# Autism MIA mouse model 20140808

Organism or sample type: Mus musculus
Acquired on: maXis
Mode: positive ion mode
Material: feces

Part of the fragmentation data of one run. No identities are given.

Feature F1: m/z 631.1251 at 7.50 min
1) 175.0209 -- 100
2) 327.0561 -- 83
3) 334.9888 -- 28
4) 153.0368 -- 27
5) 408.9724 -- 27
6) 156.0674 -- 26
7) 316.9832 -- 26
8) 342.9595 -- 26
9) 328.0489 -- 25
10) 438.0340 -- 25
11) 182.0954 -- 25
12) 281.0739 -- 25
13) 265.0928 -- 24
14) 403.9333 -- 24
15) 493.0510 -- 22
16) 308.9489 -- 22
17) 398.0681 -- 22
18) 468.5535 -- 22

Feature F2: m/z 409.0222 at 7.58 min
1) 153.0406 -- 100
2) 391.0130 -- 61
3) 178.9857 -- 60
4) 215.0190 -- 58
5) 219.0045 -- 58
6) 389.0354 -- 58
7) 334.0846 -- 56
8) 255.0089 -- 55
9) 279.0212 -- 55
10) 364.0814 -- 54
11) 341.2462 -- 53
12) 237.0867 -- 52
13) 217.9405 -- 50
14) 223.0545 -- 50
15) 250.0260 -- 50
16) 392.1439 -- 50
17) 319.0297 -- 49
18) 277.8301 -- 48

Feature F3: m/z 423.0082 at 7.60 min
1) 153.0435 -- 100
2) 284.9178 -- 61
3) 156.9856 -- 58
4) 136.0783 -- 56
5) 246.0582 -- 56
6) 376.8448 -- 55
7) 166.1058 -- 54
8) 147.0721 -- 54
9) 154.9469 -- 53
10) 175.1123 -- 53
11) 197.0326 -- 53
12) 156.0801 -- 51
13) 281.8683 -- 51
14) 190.9839 -- 50
15) 325.0889 -- 50
16) 124.9887 -- 49
17) 233.1596 -- 49
18) 254.0446 -- 49

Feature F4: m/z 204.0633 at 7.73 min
1) 184.9743 -- 100
2) 156.9758 -- 69
3) 112.0882 -- 66
4) 139.9947 -- 47
5) 172.0235 -- 46
6) 88.0103 -- 45
7) 137.0693 -- 43
8) 186.0015 -- 41
9) 118.9889 -- 40
10) 201.0523 -- 40
11) 169.9875 -- 39
12) 127.9941 -- 38
13) 132.0092 -- 38
14) 178.0450 -- 38
15) 154.9813 -- 38
16) 134.9751 -- 37
17) 138.0184 -- 37
18) 145.0125 -- 37

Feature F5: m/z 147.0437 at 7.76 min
1) 133.9773 -- 100
2) 124.9742 -- 68
3) 106.9672 -- 40
4) 97.9572 -- 39
5) 99.0396 -- 36
6) 142.9876 -- 35
7) 134.9359 -- 31
8) 112.0735 -- 30
9) 135.0360 -- 30
10) 99.9858 -- 28
11) 110.9732 -- 26
12) 129.0672 -- 26
13) 135.0254 -- 25
14) 120.9404 -- 23
15) 140.9964 -- 23
16) 111.0109 -- 21
17) 138.9990 -- 19
18) 100.1270 -- 18

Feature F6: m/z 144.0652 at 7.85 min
1) 133.9809 -- 100
2) 124.9722 -- 95
3) 112.0103 -- 52
4) 107.9938 -- 51
5) 114.0012 -- 50
6) 142.0538 -- 49
7) 130.0858 -- 46
8) 115.9675 -- 44
9) 128.0234 -- 44
10) 110.0242 -- 43
11) 125.9887 -- 41
12) 101.9900 -- 40
13) 131.0014 -- 40
14) 119.0107 -- 37
15) 139.9618 -- 37
16) 98.0960 -- 36
17) 99.1069 -- 36
18) 128.0504 -- 35

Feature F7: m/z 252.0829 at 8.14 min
1) 234.9524 -- 100
2) 198.9290 -- 40
3) 201.0214 -- 32
4) 68.0963 -- 26
5) 235.9454 -- 23
6) 116.0124 -- 22
7) 235.0182 -- 22
8) 194.9918 -- 21
9) 248.9976 -- 21
10) 223.0810 -- 21
11) 134.0412 -- 20
12) 162.9558 -- 20
13) 189.0786 -- 20
14) 250.0667 -- 20
15) 182.0284 -- 20
16) 205.0304 -- 20
17) 150.9812 -- 19
18) 172.9607 -- 19

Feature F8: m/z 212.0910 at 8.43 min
1) 133.9792 -- 100
2) 172.9651 -- 53
3) 150.9635 -- 46
4) 176.0288 -- 42
5) 116.9698 -- 40
6) 134.0042 -- 40
7) 184.9687 -- 40
8) 112.9593 -- 37
9) 164.0696 -- 37
10) 172.0364 -- 37
11) 104.9632 -- 36
12) 123.0530 -- 36
13) 184.0512 -- 35
14) 191.0329 -- 35
15) 126.0243 -- 33
16) 166.9608 -- 33
17) 135.0120 -- 32
18) 165.0206 -- 32

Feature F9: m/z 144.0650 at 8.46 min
1) 97.9575 -- 100
2) 115.9702 -- 68
3) 106.9672 -- 61
4) 124.9907 -- 59
5) 122.9759 -- 56
6) 123.0421 -- 54
7) 124.9733 -- 52
8) 102.0281 -- 51
9) 125.9775 -- 49
10) 133.9928 -- 48
11) 133.9629 -- 47
12) 129.0152 -- 42
13) 133.9780 -- 41
14) 134.9728 -- 41
15) 133.0324 -- 41
16) 119.0171 -- 38
17) 120.9403 -- 37
18) 134.8550 -- 30

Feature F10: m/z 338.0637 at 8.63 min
1) 194.0570 -- 100
2) 207.1197 -- 89
3) 255.0547 -- 89
4) 268.9268 -- 89
5) 312.0497 -- 85
6) 266.0097 -- 83
7) 287.1335 -- 83
8) 190.0120 -- 82
9) 328.1609 -- 80
10) 184.0998 -- 79
11) 242.0227 -- 79
12) 202.9684 -- 77
13) 296.1626 -- 77
14) 310.9618 -- 77
15) 317.1212 -- 77
16) 194.0930 -- 76
17) 250.0729 -- 76
18) 259.0475 -- 76

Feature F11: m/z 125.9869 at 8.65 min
1) 106.9651 -- 100
2) 115.9588 -- 76
3) 88.7243 -- 11

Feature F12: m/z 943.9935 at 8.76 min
1) 943.9904 -- 100
2) 777.0167 -- 29
3) 722.0479 -- 29
4) 434.5287 -- 28
5) 886.8636 -- 27
6) 750.5898 -- 27
7) 651.9301 -- 25
8) 409.0006 -- 25
9) 103.1257 -- 24
10) 242.0414 -- 23
11) 834.3578 -- 22
12) 315.1486 -- 22
13) 602.0695 -- 21
14) 790.1304 -- 21
15) 849.0801 -- 21
16) 182.0793 -- 21
17) 722.9780 -- 21
18) 192.1064 -- 20

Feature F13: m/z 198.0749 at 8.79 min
1) 174.9688 -- 100
2) 174.9892 -- 75
3) 179.9904 -- 73
4) 156.9642 -- 60
5) 156.9789 -- 59
6) 163.9853 -- 50
7) 175.1120 -- 50
8) 181.0998 -- 49
9) 179.0173 -- 47
10) 196.0927 -- 47
11) 180.0191 -- 44
12) 170.9622 -- 44
13) 186.0340 -- 42
14) 145.0316 -- 41
15) 151.0434 -- 41
16) 123.9901 -- 40
17) 116.9781 -- 39
18) 136.9994 -- 39

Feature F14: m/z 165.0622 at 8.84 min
1) 133.9763 -- 100
2) 142.9853 -- 81
3) 97.9642 -- 37
4) 124.9743 -- 36
5) 143.9960 -- 34
6) 119.1624 -- 33
7) 156.9879 -- 33
8) 106.9589 -- 32
9) 152.0028 -- 32
10) 129.0377 -- 29
11) 135.0212 -- 29
12) 101.0243 -- 28
13) 130.9944 -- 28
14) 145.0411 -- 28
15) 126.0443 -- 27
16) 147.0187 -- 27
17) 148.0330 -- 27
18) 115.9706 -- 26

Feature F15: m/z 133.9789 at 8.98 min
1) 102.1005 -- 100
2) 124.0367 -- 89
3) 113.0080 -- 87
4) 120.9426 -- 85
5) 114.9973 -- 77
6) 116.9298 -- 75
7) 106.9672 -- 72
8) 119.0563 -- 69
9) 126.9660 -- 56

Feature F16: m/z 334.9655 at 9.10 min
1) 316.9573 -- 100
2) 295.9231 -- 61
3) 293.0125 -- 58
4) 139.0082 -- 56
5) 223.0065 -- 52
6) 184.0405 -- 49
7) 252.9380 -- 49
8) 296.2823 -- 47
9) 174.0531 -- 46
10) 275.0623 -- 45
11) 297.0015 -- 43
12) 161.0246 -- 43
13) 288.0101 -- 43
14) 317.0445 -- 43
15) 113.0354 -- 42
16) 234.9511 -- 42
17) 278.0749 -- 42
18) 162.0557 -- 41

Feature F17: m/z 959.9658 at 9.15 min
1) 959.9675 -- 100
2) 958.0099 -- 38
3) 849.3765 -- 35
4) 632.9355 -- 32
5) 731.4026 -- 32
6) 236.0743 -- 30
7) 778.9919 -- 30
8) 113.1032 -- 30
9) 651.4231 -- 30
10) 892.6534 -- 28
11) 675.9339 -- 28
12) 907.0286 -- 27
13) 805.4583 -- 23
14) 234.0896 -- 23
15) 815.5234 -- 23
16) 457.0303 -- 22
17) 805.5373 -- 22
18) 781.4636 -- 20

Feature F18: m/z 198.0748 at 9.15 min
1) 156.9787 -- 100
2) 174.9805 -- 87
3) 138.9632 -- 69
4) 101.0225 -- 54
5) 198.0780 -- 44
6) 193.0002 -- 40
7) 133.8779 -- 39
8) 128.0258 -- 38
9) 184.9753 -- 34
10) 116.9408 -- 33
11) 136.0285 -- 33
12) 164.9954 -- 33
13) 112.9764 -- 32
14) 142.0113 -- 32
15) 110.9763 -- 32
16) 117.0020 -- 31
17) 120.9492 -- 31
18) 136.0633 -- 31

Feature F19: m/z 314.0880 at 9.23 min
1) 276.9043 -- 100
2) 294.9167 -- 73
3) 314.0869 -- 67
4) 295.9233 -- 45
5) 217.0107 -- 44
6) 144.0635 -- 42
7) 274.9966 -- 41
8) 266.0488 -- 36
9) 264.9472 -- 34
10) 252.0830 -- 33
11) 156.0315 -- 31
12) 286.1808 -- 30
13) 208.0652 -- 29
14) 216.0539 -- 29
15) 255.0658 -- 29
16) 297.9998 -- 29
17) 312.1145 -- 29
18) 165.0540 -- 29

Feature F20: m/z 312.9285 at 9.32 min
1) 258.8949 -- 100
2) 312.9330 -- 87
3) 294.9160 -- 64
4) 296.9099 -- 64
5) 156.9754 -- 50
6) 276.9084 -- 48
7) 217.0194 -- 44
8) 288.9371 -- 42
9) 243.0384 -- 41
10) 268.0535 -- 41
11) 251.9251 -- 40
12) 281.9546 -- 40
13) 137.9693 -- 39
14) 177.0857 -- 39
15) 260.9006 -- 39
16) 236.8689 -- 38
17) 258.9403 -- 36
18) 125.9127 -- 36

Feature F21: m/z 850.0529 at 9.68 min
1) 808.0139 -- 100
2) 850.0524 -- 52
3) 612.0342 -- 35
4) 793.1569 -- 32
5) 707.5874 -- 30
6) 707.7620 -- 28
7) 569.0687 -- 26
8) 437.0648 -- 26
9) 771.4779 -- 25
10) 585.0270 -- 25
11) 747.9551 -- 22
12) 215.0933 -- 21
13) 705.2197 -- 21
14) 782.8750 -- 21
15) 678.0386 -- 20
16) 543.9787 -- 19
17) 679.1678 -- 19
18) 729.3273 -- 17

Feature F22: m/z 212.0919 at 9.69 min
1) 133.9784 -- 100
2) 124.9722 -- 61
3) 163.9614 -- 49
4) 142.9846 -- 34
5) 172.9625 -- 25
6) 168.9236 -- 22
7) 125.0663 -- 18
8) 162.0254 -- 18
9) 161.9799 -- 18
10) 155.0258 -- 18
11) 166.1056 -- 18
12) 119.9539 -- 17
13) 106.9606 -- 17
14) 149.9944 -- 17
15) 165.0923 -- 17
16) 152.9974 -- 16
17) 173.0316 -- 16
18) 115.9684 -- 16

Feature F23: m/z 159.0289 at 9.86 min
1) 133.9784 -- 100
2) 115.9678 -- 32
3) 141.0034 -- 24
4) 134.9442 -- 23
5) 137.0482 -- 23
6) 104.0607 -- 23
7) 142.9855 -- 22
8) 106.9887 -- 22
9) 116.9721 -- 22
10) 111.0066 -- 21
11) 124.9748 -- 21
12) 88.9548 -- 21
13) 128.0345 -- 21
14) 134.0318 -- 20
15) 136.0096 -- 20
16) 140.0769 -- 20
17) 106.9650 -- 20
18) 107.9648 -- 20

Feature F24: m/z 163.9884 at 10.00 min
1) 133.9783 -- 100
2) 124.9730 -- 72
3) 142.9838 -- 70
4) 106.9654 -- 52
5) 163.9877 -- 51
6) 115.9706 -- 45
7) 128.0368 -- 39
8) 141.9961 -- 38
9) 133.8270 -- 33
10) 154.9539 -- 32
11) 140.9797 -- 31
12) 143.9846 -- 30
13) 131.0194 -- 29
14) 139.0785 -- 29
15) 107.9565 -- 28
16) 136.9295 -- 28
17) 153.0071 -- 28
18) 155.9953 -- 27

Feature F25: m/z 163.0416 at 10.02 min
1) 126.0108 -- 100
2) 124.9710 -- 91
3) 133.9788 -- 88
4) 142.9871 -- 83
5) 106.9607 -- 68
6) 140.0228 -- 59
7) 120.0714 -- 57
8) 127.0621 -- 54
9) 150.0162 -- 50
10) 154.9762 -- 50
11) 112.9571 -- 47
12) 134.9796 -- 47
13) 126.9859 -- 46
14) 111.0056 -- 45
15) 137.9855 -- 44
16) 97.9568 -- 43
17) 151.9831 -- 43
18) 160.0545 -- 41

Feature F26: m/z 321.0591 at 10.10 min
1) 230.9330 -- 100
2) 143.9823 -- 60
3) 131.0878 -- 59
4) 143.0176 -- 56
5) 256.0639 -- 56
6) 295.9814 -- 56
7) 186.0367 -- 54
8) 114.0575 -- 53
9) 246.0204 -- 53
10) 302.9666 -- 53
11) 183.1111 -- 52
12) 312.0464 -- 51
13) 321.0609 -- 51
14) 133.9997 -- 50
15) 276.0692 -- 50
16) 305.0434 -- 50
17) 305.1163 -- 48
18) 313.0869 -- 48

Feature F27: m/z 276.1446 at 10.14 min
1) 260.1487 -- 100
2) 162.9381 -- 62
3) 234.9505 -- 54
4) 257.9412 -- 53
5) 276.1450 -- 48
6) 274.1112 -- 46
7) 208.0392 -- 45
8) 257.9923 -- 45
9) 238.7362 -- 45
10) 198.9290 -- 44
11) 239.0620 -- 43
12) 264.9501 -- 43
13) 201.0155 -- 42
14) 191.9304 -- 41
15) 198.9627 -- 41
16) 239.9329 -- 41
17) 116.9264 -- 40
18) 138.0486 -- 40

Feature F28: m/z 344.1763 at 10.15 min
1) 231.1420 -- 100
2) 342.1165 -- 67
3) 194.2148 -- 62
4) 332.1603 -- 58
5) 290.9093 -- 57
6) 220.0558 -- 54
7) 236.9851 -- 50
8) 99.0118 -- 46
9) 302.9317 -- 46
10) 321.1706 -- 46
11) 342.0319 -- 46
12) 186.0539 -- 45
13) 231.0083 -- 45
14) 331.9429 -- 45
15) 333.1468 -- 45
16) 164.9414 -- 44
17) 195.0721 -- 44
18) 216.1151 -- 44

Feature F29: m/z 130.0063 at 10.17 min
1) 96.9706 -- 100
2) 97.9915 -- 84
3) 128.0592 -- 76
4) 110.0011 -- 50
5) 116.9350 -- 30
6) 69.9663 -- 18

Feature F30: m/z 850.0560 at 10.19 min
1) 808.0017 -- 100
2) 850.0515 -- 57
3) 808.9945 -- 30
4) 809.0412 -- 26
5) 432.1440 -- 25
6) 679.5146 -- 22
7) 393.6644 -- 22
8) 784.5054 -- 21
9) 219.0864 -- 21
10) 611.7878 -- 21
11) 443.9966 -- 20
12) 445.5105 -- 20
13) 791.3373 -- 20
14) 668.9662 -- 19
15) 744.9503 -- 19
16) 325.9743 -- 19
17) 416.0354 -- 19
18) 352.1972 -- 19

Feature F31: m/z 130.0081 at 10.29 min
1) 113.0608 -- 100
2) 116.9316 -- 89
3) 118.0084 -- 63

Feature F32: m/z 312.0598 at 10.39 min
1) 294.9220 -- 100
2) 310.1404 -- 78
3) 295.9174 -- 69
4) 258.9050 -- 62
5) 247.0413 -- 54
6) 281.1672 -- 51
7) 269.0115 -- 49
8) 251.9314 -- 46
9) 292.0467 -- 46
10) 127.0600 -- 45
11) 274.9371 -- 44
12) 280.1179 -- 44
13) 165.0309 -- 42
14) 214.0942 -- 42
15) 225.1527 -- 42
16) 258.9451 -- 42
17) 260.9167 -- 42
18) 270.7919 -- 42

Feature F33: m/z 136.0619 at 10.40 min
1) 133.9764 -- 100
2) 124.9737 -- 99
3) 97.9615 -- 51
4) 116.9315 -- 47
5) 106.9662 -- 44
6) 68.0667 -- 43
7) 115.9676 -- 42
8) 125.9774 -- 42
9) 133.9099 -- 37
10) 119.9670 -- 36
11) 98.9802 -- 33
12) 124.9907 -- 30
13) 121.0628 -- 30
14) 134.0227 -- 28
15) 117.9284 -- 27
16) 130.9990 -- 27
17) 134.1240 -- 14
18) 134.0940 -- 10

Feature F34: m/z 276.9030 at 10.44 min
1) 260.1503 -- 100
2) 230.9218 -- 74
3) 198.9570 -- 73
4) 134.9449 -- 58
5) 228.2511 -- 58
6) 116.9393 -- 57
7) 162.9394 -- 57
8) 234.9502 -- 57
9) 259.9634 -- 56
10) 227.0091 -- 54
11) 269.0928 -- 54
12) 152.0248 -- 53
13) 212.0448 -- 52
14) 152.9558 -- 50
15) 210.1698 -- 50
16) 269.9285 -- 50
17) 116.0529 -- 50
18) 196.0535 -- 49

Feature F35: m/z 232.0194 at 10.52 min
1) 230.1250 -- 100
2) 198.9247 -- 88
3) 195.0388 -- 76
4) 167.0807 -- 73
5) 224.9289 -- 73
6) 196.1010 -- 69
7) 151.9979 -- 68
8) 187.0469 -- 68
9) 191.0192 -- 68
10) 200.9450 -- 68
11) 185.0832 -- 67
12) 212.9156 -- 67
13) 162.0127 -- 65
14) 214.9322 -- 65
15) 129.1010 -- 64
16) 152.0347 -- 64
17) 165.0181 -- 64
18) 202.0798 -- 64

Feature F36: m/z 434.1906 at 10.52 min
1) 434.1856 -- 100
2) 142.0903 -- 57
3) 356.8472 -- 53
4) 414.8640 -- 53
5) 390.1623 -- 51
6) 351.9695 -- 46
7) 241.0089 -- 44
8) 344.0852 -- 44
9) 416.9402 -- 44
10) 307.9288 -- 43
11) 339.7263 -- 41
12) 208.0133 -- 39
13) 320.1415 -- 39
14) 364.4485 -- 39
15) 259.9185 -- 38
16) 303.0978 -- 38
17) 209.0212 -- 37
18) 260.9101 -- 37

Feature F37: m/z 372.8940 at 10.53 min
1) 336.8719 -- 100
2) 354.8838 -- 95
3) 302.9974 -- 40
4) 239.0404 -- 37
5) 298.0234 -- 32
6) 134.0203 -- 32
7) 275.1248 -- 32
8) 356.8873 -- 31
9) 246.9505 -- 30
10) 103.0570 -- 29
11) 282.1414 -- 29
12) 296.9945 -- 29
13) 308.9835 -- 29
14) 318.8715 -- 29
15) 242.0751 -- 28
16) 314.1253 -- 28
17) 348.3232 -- 28
18) 370.1389 -- 28

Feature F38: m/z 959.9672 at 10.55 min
1) 959.9661 -- 100
2) 733.0098 -- 56
3) 492.1855 -- 53
4) 750.2023 -- 50
5) 833.1855 -- 44
6) 161.0195 -- 43
7) 153.0416 -- 41
8) 323.1157 -- 41
9) 846.1788 -- 40
10) 285.0917 -- 39
11) 465.1246 -- 39
12) 411.1141 -- 38
13) 519.2183 -- 37
14) 812.8947 -- 35
15) 387.0721 -- 34
16) 765.1719 -- 34
17) 832.9330 -- 34
18) 916.2906 -- 32

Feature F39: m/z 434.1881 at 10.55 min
1) 434.1888 -- 100
2) 127.0891 -- 52
3) 336.9941 -- 48
4) 368.2698 -- 48
5) 145.0363 -- 47
6) 356.8548 -- 45
7) 418.0170 -- 45
8) 337.0717 -- 44
9) 186.0745 -- 43
10) 367.0269 -- 43
11) 394.4459 -- 43
12) 140.0668 -- 43
13) 152.0200 -- 43
14) 404.2047 -- 43
15) 417.9154 -- 43
16) 431.1855 -- 42
17) 381.8981 -- 41
18) 129.0558 -- 40

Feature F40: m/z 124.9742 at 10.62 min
1) 115.9665 -- 100
2) 105.0121 -- 69
3) 116.9371 -- 44
4) 123.0442 -- 42
5) 110.0282 -- 34
6) 116.8855 -- 33
7) 117.8765 -- 21

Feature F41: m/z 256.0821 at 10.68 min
1) 235.9470 -- 100
2) 218.9450 -- 86
3) 200.9311 -- 79
4) 236.9370 -- 79
5) 254.1003 -- 79
6) 230.9369 -- 60
7) 256.0787 -- 60
8) 165.0336 -- 56
9) 221.9549 -- 55
10) 213.0859 -- 52
11) 177.0594 -- 49
12) 103.9999 -- 46
13) 237.9261 -- 44
14) 224.9142 -- 43
15) 253.9691 -- 43
16) 234.9450 -- 42
17) 201.9697 -- 41
18) 217.0019 -- 40

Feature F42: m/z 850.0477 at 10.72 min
1) 808.0105 -- 100
2) 714.9680 -- 50
3) 279.0900 -- 47
4) 684.1608 -- 47
5) 652.1925 -- 45
6) 639.9815 -- 45
7) 409.0640 -- 37
8) 809.9822 -- 36
9) 683.1522 -- 35
10) 675.9846 -- 34
11) 816.1227 -- 34
12) 804.8688 -- 33
13) 809.0374 -- 33
14) 696.0234 -- 32
15) 755.7505 -- 32
16) 707.4273 -- 31
17) 196.1035 -- 30
18) 838.2143 -- 30

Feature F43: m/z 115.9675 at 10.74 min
1) 113.9610 -- 100

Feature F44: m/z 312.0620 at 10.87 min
1) 294.9196 -- 100
2) 218.9276 -- 52
3) 277.9058 -- 50
4) 222.0129 -- 46
5) 222.0811 -- 46
6) 245.9735 -- 46
7) 291.8972 -- 46
8) 154.0469 -- 46
9) 296.9022 -- 43
10) 213.1235 -- 42
11) 156.0795 -- 41
12) 142.1628 -- 40
13) 175.1172 -- 40
14) 240.0562 -- 40
15) 265.0085 -- 40
16) 268.1252 -- 40
17) 300.9141 -- 40
18) 296.0497 -- 39

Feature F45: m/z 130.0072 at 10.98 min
1) 118.0055 -- 100
2) 117.9306 -- 57
3) 108.9775 -- 56
4) 103.9714 -- 53
5) 115.0249 -- 49
6) 116.9312 -- 49
7) 108.8986 -- 46
8) 113.0036 -- 34
9) 109.0231 -- 31
10) 110.0950 -- 22

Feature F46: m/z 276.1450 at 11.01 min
1) 234.9552 -- 100
2) 198.9570 -- 95
3) 216.9452 -- 69
4) 188.9581 -- 68
5) 214.1494 -- 65
6) 185.1346 -- 60
7) 254.0567 -- 58
8) 145.0721 -- 55
9) 261.9390 -- 54
10) 173.0106 -- 51
11) 144.0658 -- 50
12) 230.9147 -- 50
13) 267.1167 -- 50
14) 210.9143 -- 49
15) 138.0277 -- 46
16) 213.9778 -- 46
17) 266.9510 -- 46
18) 189.0019 -- 45

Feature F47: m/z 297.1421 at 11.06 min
1) 297.1451 -- 100
2) 135.0282 -- 47
3) 168.9597 -- 46
4) 227.0106 -- 45
5) 199.0468 -- 45
6) 121.8977 -- 44
7) 269.9221 -- 44
8) 167.0627 -- 42
9) 186.9136 -- 42
10) 184.9857 -- 41
11) 230.7968 -- 41
12) 279.1335 -- 41
13) 291.6864 -- 41
14) 179.0146 -- 40
15) 264.0802 -- 40
16) 250.0411 -- 39
17) 201.0521 -- 38
18) 235.9834 -- 38

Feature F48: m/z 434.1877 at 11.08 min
1) 434.1899 -- 100
2) 169.0948 -- 75
3) 414.8544 -- 69
4) 127.0829 -- 54
5) 201.0658 -- 41
6) 352.3017 -- 27
7) 321.9728 -- 26
8) 396.8308 -- 24
9) 153.0661 -- 23
10) 294.8259 -- 23
11) 416.1895 -- 22
12) 260.0564 -- 22
13) 338.9205 -- 22
14) 159.0611 -- 21
15) 175.8784 -- 21
16) 234.1316 -- 21
17) 360.0471 -- 21
18) 107.9958 -- 21

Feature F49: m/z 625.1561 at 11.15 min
1) 419.1215 -- 100
2) 287.0747 -- 63
3) 452.3023 -- 55
4) 245.0795 -- 51
5) 400.0781 -- 49
6) 468.2954 -- 49
7) 275.0889 -- 46
8) 506.6007 -- 46
9) 460.0188 -- 45
10) 176.1292 -- 43
11) 182.0847 -- 43
12) 290.0962 -- 43
13) 496.4346 -- 43
14) 509.7519 -- 42
15) 430.1915 -- 40
16) 577.8925 -- 40
17) 236.0893 -- 39
18) 420.0975 -- 39

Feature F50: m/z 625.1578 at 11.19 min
1) 419.1241 -- 100
2) 510.3807 -- 65
3) 527.0505 -- 48
4) 420.1057 -- 46
5) 618.2831 -- 46
6) 229.1145 -- 43
7) 318.0498 -- 43
8) 367.0502 -- 43
9) 528.9375 -- 42
10) 592.2251 -- 41
11) 540.9408 -- 40
12) 622.0018 -- 40
13) 350.1370 -- 39
14) 321.3528 -- 37
15) 398.3102 -- 37
16) 560.8782 -- 37
17) 284.1024 -- 35
18) 558.0656 -- 35

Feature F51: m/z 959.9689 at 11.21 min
1) 959.9655 -- 100
2) 712.9506 -- 26
3) 558.6436 -- 25
4) 883.3673 -- 22
5) 879.9960 -- 21
6) 655.7638 -- 21
7) 828.4351 -- 19
8) 829.8035 -- 16
9) 834.3635 -- 16
10) 817.8524 -- 13
11) 946.8301 -- 12
12) 957.8079 -- 12
13) 957.9701 -- 11
14) 848.8599 -- 11
15) 946.3223 -- 8
16) 952.4492 -- 7
17) 831.2247 -- 6
18) 781.3905 -- 3

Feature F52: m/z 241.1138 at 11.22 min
1) 239.1033 -- 100
2) 164.0567 -- 82
3) 134.9382 -- 77
4) 116.9524 -- 76
5) 120.9557 -- 76
6) 171.0677 -- 71
7) 115.0527 -- 70
8) 174.0323 -- 68
9) 208.1083 -- 68
10) 135.0191 -- 65
11) 224.9619 -- 63
12) 131.9042 -- 62
13) 211.0127 -- 62
14) 230.0153 -- 61
15) 133.9031 -- 59
16) 165.0770 -- 57
17) 203.0875 -- 57
18) 178.0636 -- 56

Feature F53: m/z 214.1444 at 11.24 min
1) 133.9790 -- 100
2) 134.9767 -- 30
3) 153.0859 -- 29
4) 115.9672 -- 28
5) 173.9676 -- 25
6) 142.9860 -- 24
7) 128.9497 -- 24
8) 119.0063 -- 23
9) 124.9707 -- 22
10) 204.9989 -- 22
11) 125.0063 -- 22
12) 175.9260 -- 22
13) 184.0729 -- 22
14) 193.9629 -- 22
15) 138.0978 -- 21
16) 167.0782 -- 21
17) 172.9662 -- 21
18) 182.1490 -- 20

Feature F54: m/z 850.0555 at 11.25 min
1) 807.9999 -- 100
2) 654.2214 -- 26
3) 307.0573 -- 25
4) 788.3032 -- 25
5) 161.0372 -- 24
6) 798.5193 -- 24
7) 632.7994 -- 23
8) 847.4811 -- 23
9) 724.2452 -- 23
10) 752.5191 -- 22
11) 552.2183 -- 22
12) 679.8000 -- 22
13) 751.9355 -- 21
14) 778.1828 -- 21
15) 671.2777 -- 21
16) 371.1451 -- 20
17) 453.1016 -- 20
18) 457.1613 -- 20

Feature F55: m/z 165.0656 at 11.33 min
1) 142.9848 -- 100
2) 115.9746 -- 79
3) 124.9738 -- 77
4) 133.9774 -- 59
5) 111.0988 -- 53
6) 113.0312 -- 48
7) 126.9704 -- 45
8) 148.0138 -- 45
9) 149.0170 -- 45
10) 107.9607 -- 44
11) 121.1109 -- 43
12) 149.9652 -- 43
13) 134.9751 -- 41
14) 136.9436 -- 41
15) 58.0874 -- 40
16) 118.0278 -- 40
17) 155.9755 -- 39
18) 146.0175 -- 39

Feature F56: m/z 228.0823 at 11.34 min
1) 134.9405 -- 100
2) 181.0477 -- 54
3) 207.1083 -- 53
4) 124.0699 -- 50
5) 152.9580 -- 50
6) 186.0503 -- 50
7) 144.9622 -- 48
8) 135.1531 -- 47
9) 158.1585 -- 47
10) 201.0269 -- 47
11) 180.9461 -- 46
12) 200.0835 -- 46
13) 166.9628 -- 45
14) 176.0791 -- 45
15) 177.1281 -- 45
16) 132.0275 -- 43
17) 210.0547 -- 43
18) 126.0578 -- 42

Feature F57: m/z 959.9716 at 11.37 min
1) 959.9751 -- 100
2) 885.8090 -- 23
3) 682.8257 -- 20
4) 788.8223 -- 19
5) 857.9325 -- 19
6) 409.9095 -- 18
7) 923.9812 -- 18
8) 594.6125 -- 17
9) 842.1751 -- 16
10) 826.7925 -- 16
11) 526.1374 -- 15
12) 958.0148 -- 15
13) 897.4048 -- 15
14) 347.0997 -- 14
15) 687.5571 -- 14
16) 923.0204 -- 14
17) 497.0945 -- 14
18) 641.1198 -- 13

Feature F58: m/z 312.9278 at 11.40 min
1) 294.9135 -- 100
2) 258.8945 -- 77
3) 276.9037 -- 67
4) 277.8989 -- 41
5) 312.9315 -- 41
6) 236.1409 -- 35
7) 156.0746 -- 34
8) 240.0683 -- 33
9) 288.9420 -- 33
10) 299.9040 -- 33
11) 175.0487 -- 32
12) 253.8822 -- 32
13) 311.1728 -- 32
14) 121.0320 -- 30
15) 230.1205 -- 30
16) 174.9803 -- 29
17) 260.9042 -- 29
18) 268.8906 -- 29

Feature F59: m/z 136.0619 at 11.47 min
1) 133.9758 -- 100
2) 116.9324 -- 58
3) 124.9729 -- 49
4) 117.9618 -- 38
5) 115.9714 -- 30
6) 134.0411 -- 28
7) 116.9824 -- 28
8) 114.0185 -- 26
9) 106.9589 -- 26
10) 119.0410 -- 25
11) 97.9542 -- 23
12) 88.9530 -- 21
13) 98.9604 -- 21
14) 120.9228 -- 19
15) 136.0609 -- 8

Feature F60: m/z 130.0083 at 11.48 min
1) 112.0692 -- 100
2) 107.9979 -- 98
3) 116.9318 -- 85
4) 109.0502 -- 64
5) 117.0577 -- 40

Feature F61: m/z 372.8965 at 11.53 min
1) 354.8857 -- 100
2) 372.8955 -- 67
3) 321.8839 -- 66
4) 260.0341 -- 66
5) 281.2238 -- 61
6) 318.8539 -- 56
7) 335.9911 -- 50
8) 336.8716 -- 49
9) 243.0973 -- 48
10) 330.9005 -- 48
11) 351.4067 -- 46
12) 354.0769 -- 46
13) 350.8255 -- 45
14) 261.9069 -- 44
15) 355.8918 -- 43
16) 306.9215 -- 43
17) 162.9251 -- 42
18) 295.0856 -- 42

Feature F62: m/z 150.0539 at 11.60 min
1) 133.9766 -- 100
2) 129.0219 -- 67
3) 136.0398 -- 55
4) 134.9444 -- 54
5) 113.9489 -- 53
6) 126.0220 -- 52
7) 73.0653 -- 51
8) 64.0844 -- 49
9) 106.9712 -- 45
10) 116.9296 -- 42
11) 105.0203 -- 38
12) 130.0086 -- 34
13) 72.0456 -- 30
14) 142.9842 -- 17
15) 141.0317 -- 10

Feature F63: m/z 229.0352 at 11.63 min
1) 200.9486 -- 100
2) 192.9786 -- 54
3) 170.0056 -- 53
4) 106.9590 -- 52
5) 216.0568 -- 51
6) 132.0161 -- 47
7) 178.0428 -- 47
8) 177.0144 -- 46
9) 184.9886 -- 46
10) 212.0943 -- 45
11) 168.9727 -- 44
12) 201.9838 -- 44
13) 168.1105 -- 43
14) 168.9314 -- 43
15) 126.0601 -- 42
16) 132.1052 -- 42
17) 194.0876 -- 42
18) 114.0673 -- 41

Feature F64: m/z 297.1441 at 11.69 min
1) 297.1466 -- 100
2) 182.0792 -- 31
3) 120.0563 -- 29
4) 160.0571 -- 29
5) 170.0211 -- 29
6) 260.9199 -- 29
7) 244.0034 -- 27
8) 254.9100 -- 27
9) 234.9540 -- 26
10) 248.1269 -- 26
11) 246.0328 -- 25
12) 266.9607 -- 25
13) 216.8758 -- 25
14) 127.0420 -- 24
15) 194.1345 -- 24
16) 255.0751 -- 24
17) 278.8945 -- 24
18) 150.0942 -- 24

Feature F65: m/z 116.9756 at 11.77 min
1) 98.5099 -- 100
2) 74.1914 -- 98
3) 111.9808 -- 77
4) 53.1620 -- 75

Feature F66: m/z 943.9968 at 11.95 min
1) 943.9979 -- 100
2) 838.9415 -- 25
3) 754.5717 -- 21
4) 365.1553 -- 20
5) 721.8004 -- 20
6) 939.4164 -- 20
7) 315.1096 -- 19
8) 847.5624 -- 18
9) 940.9894 -- 18
10) 251.0580 -- 17
11) 822.7784 -- 17
12) 752.5029 -- 16
13) 714.0445 -- 16
14) 861.2619 -- 16
15) 484.2511 -- 16
16) 802.3676 -- 16
17) 882.1972 -- 15
18) 488.2500 -- 15

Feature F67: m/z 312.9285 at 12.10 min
1) 294.9151 -- 100
2) 276.9070 -- 56
3) 259.0508 -- 23
4) 214.9709 -- 22
5) 254.0600 -- 21
6) 312.9315 -- 21
7) 281.1039 -- 21
8) 258.8866 -- 20
9) 285.0483 -- 20
10) 214.0244 -- 19
11) 291.0825 -- 18
12) 182.8018 -- 18
13) 266.9868 -- 18
14) 269.9190 -- 18
15) 213.0423 -- 17
16) 268.0666 -- 17
17) 309.9111 -- 17
18) 110.0680 -- 17

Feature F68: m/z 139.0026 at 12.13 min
1) 134.9428 -- 100
2) 110.9815 -- 42
3) 134.9775 -- 39
4) 97.9562 -- 39
5) 137.1039 -- 33
6) 136.9250 -- 32
7) 121.0366 -- 31
8) 118.0257 -- 30
9) 109.0502 -- 29
10) 136.0608 -- 28
11) 135.0630 -- 26

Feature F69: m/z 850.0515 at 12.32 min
1) 807.9993 -- 100
2) 850.0409 -- 68
3) 765.9096 -- 47
4) 808.9987 -- 44
5) 440.9811 -- 36
6) 751.3632 -- 36
7) 759.2325 -- 28
8) 278.0981 -- 27
9) 570.3834 -- 27
10) 808.1003 -- 27
11) 544.1038 -- 26
12) 588.0223 -- 26
13) 740.8805 -- 26
14) 744.8477 -- 26
15) 760.0820 -- 25
16) 796.0209 -- 23
17) 809.0289 -- 22
18) 792.2106 -- 21

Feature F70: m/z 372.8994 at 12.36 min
1) 354.8931 -- 100
2) 338.8729 -- 58
3) 301.9911 -- 53
4) 229.1022 -- 52
5) 281.1003 -- 50
6) 315.1094 -- 48
7) 333.1068 -- 46
8) 202.9654 -- 44
9) 265.9479 -- 44
10) 169.0424 -- 41
11) 349.9617 -- 41
12) 152.9505 -- 40
13) 344.4116 -- 40
14) 271.9677 -- 40
15) 348.8690 -- 40
16) 366.1702 -- 40
17) 182.9091 -- 39
18) 237.0616 -- 39

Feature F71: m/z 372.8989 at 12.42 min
1) 354.8798 -- 100
2) 336.8753 -- 72
3) 317.0681 -- 49
4) 305.0536 -- 48
5) 282.9772 -- 45
6) 153.1400 -- 43
7) 356.0778 -- 43
8) 364.6766 -- 43
9) 295.9402 -- 42
10) 326.9030 -- 42
11) 336.9614 -- 42
12) 353.0188 -- 42
13) 198.9544 -- 41
14) 285.0347 -- 40
15) 312.0356 -- 40
16) 147.0863 -- 39
17) 239.1666 -- 38
18) 348.8803 -- 38

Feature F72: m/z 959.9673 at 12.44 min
1) 959.9600 -- 100
2) 957.9988 -- 49
3) 576.5735 -- 33
4) 670.9737 -- 25
5) 223.1342 -- 25
6) 573.1124 -- 24
7) 601.7812 -- 22
8) 814.7101 -- 20
9) 781.5456 -- 20
10) 839.8629 -- 19
11) 672.4373 -- 17
12) 873.2249 -- 17
13) 707.5289 -- 17
14) 411.0659 -- 16
15) 566.5809 -- 16
16) 728.9619 -- 15
17) 784.2774 -- 15
18) 866.4338 -- 15

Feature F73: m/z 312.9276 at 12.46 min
1) 294.9198 -- 100
2) 258.8933 -- 77
3) 276.9080 -- 75
4) 312.9306 -- 44
5) 253.0405 -- 42
6) 284.0588 -- 42
7) 231.0629 -- 41
8) 223.0304 -- 38
9) 269.9223 -- 37
10) 253.7305 -- 36
11) 165.0540 -- 35
12) 252.0198 -- 35
13) 236.0587 -- 34
14) 110.0680 -- 32
15) 203.0222 -- 32
16) 265.1608 -- 31
17) 245.0234 -- 31
18) 248.9107 -- 31

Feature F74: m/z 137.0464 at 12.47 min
1) 97.9601 -- 100
2) 106.9713 -- 47
3) 133.9790 -- 44
4) 116.9351 -- 43
5) 124.9718 -- 43
6) 116.9695 -- 42
7) 125.0441 -- 42
8) 134.9417 -- 42
9) 125.9730 -- 40
10) 107.9607 -- 39
11) 115.9760 -- 39
12) 137.0483 -- 34
13) 134.9751 -- 33
14) 120.9447 -- 29
15) 119.0370 -- 24
